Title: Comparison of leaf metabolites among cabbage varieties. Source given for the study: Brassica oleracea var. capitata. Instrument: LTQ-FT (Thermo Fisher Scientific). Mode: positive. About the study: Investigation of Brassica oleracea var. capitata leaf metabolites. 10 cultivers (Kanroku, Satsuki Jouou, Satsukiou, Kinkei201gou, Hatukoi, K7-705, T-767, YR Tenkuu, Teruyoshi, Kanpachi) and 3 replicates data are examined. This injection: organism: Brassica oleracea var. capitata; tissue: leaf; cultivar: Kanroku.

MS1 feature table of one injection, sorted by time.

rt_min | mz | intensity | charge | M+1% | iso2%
52.72 | 381.035 | 4.1e4 | - | - | -
52.72 | 608.252 | 2.3e4 | - | - | -
52.72 | 800.537 | 1.6e4 | - | - | -
52.72 | 1386.829 | 1.6e4 | - | - | -
52.72 | 378.018 | 1.6e4 | - | - | -
52.72 | 639.283 | 1.5e4 | 1 | 50 | -
52.72 | 1066.641 | 9.4e3 | - | - | -
52.75 | 655.276 | 3.2e4 | - | - | -
52.75 | 1125.762 | 1.3e4 | - | - | -
52.75 | 1231.749 | 1.3e4 | - | - | -
52.75 | 794.535 | 1.2e4 | - | - | -
52.75 | 1123.505 | 1.2e4 | - | - | -
52.75 | 1216.478 | 7.1e3 | - | - | -
52.78 | 770.579 | 2.1e4 | - | - | -
52.78 | 1140.701 | 1.4e4 | - | - | -
52.78 | 816.511 | 1.3e4 | - | - | -
52.80 | 648.353 | 2.1e4 | - | - | -
52.80 | 1123.792 | 2.1e4 | - | - | -
52.80 | 645.248 | 1.4e4 | - | - | -
52.80 | 1125.542 | 1.2e4 | - | - | -
52.83 | 309.997 | 2.4e4 | - | - | -
52.83 | 1317.755 | 1.2e4 | - | - | -
52.83 | 1101.765 | 7.1e3 | - | - | -
52.85 | 1123.752 | 4.6e4 | - | - | -
52.85 | 1332.645 | 1.5e4 | - | - | -
52.85 | 235.186 | 1.3e4 | - | - | -
52.85 | 1101.634 | 7.3e3 | - | - | -
52.88 | 482.405 | 1.2e4 | - | - | -
52.88 | 865.656 | 1.1e4 | - | - | -
52.88 | 379.028 | 1.1e4 | - | - | -
52.88 | 843.629 | 8.8e3 | - | - | -
52.90 | 727.349 | 2.6e4 | - | - | -
52.93 | 606.284 | 1.3e4 | - | - | -
52.98 | 308.000 | 3.6e4 | - | - | -
52.98 | 629.274 | 1.6e4 | - | - | -
52.98 | 377.047 | 1.2e4 | - | - | -
52.98 | 1118.652 | 1.2e4 | - | - | -
53.01 | 381.035 | 4.0e4 | - | - | -
53.01 | 555.175 | 1.5e4 | - | - | -
53.01 | 778.511 | 1.3e4 | - | - | -
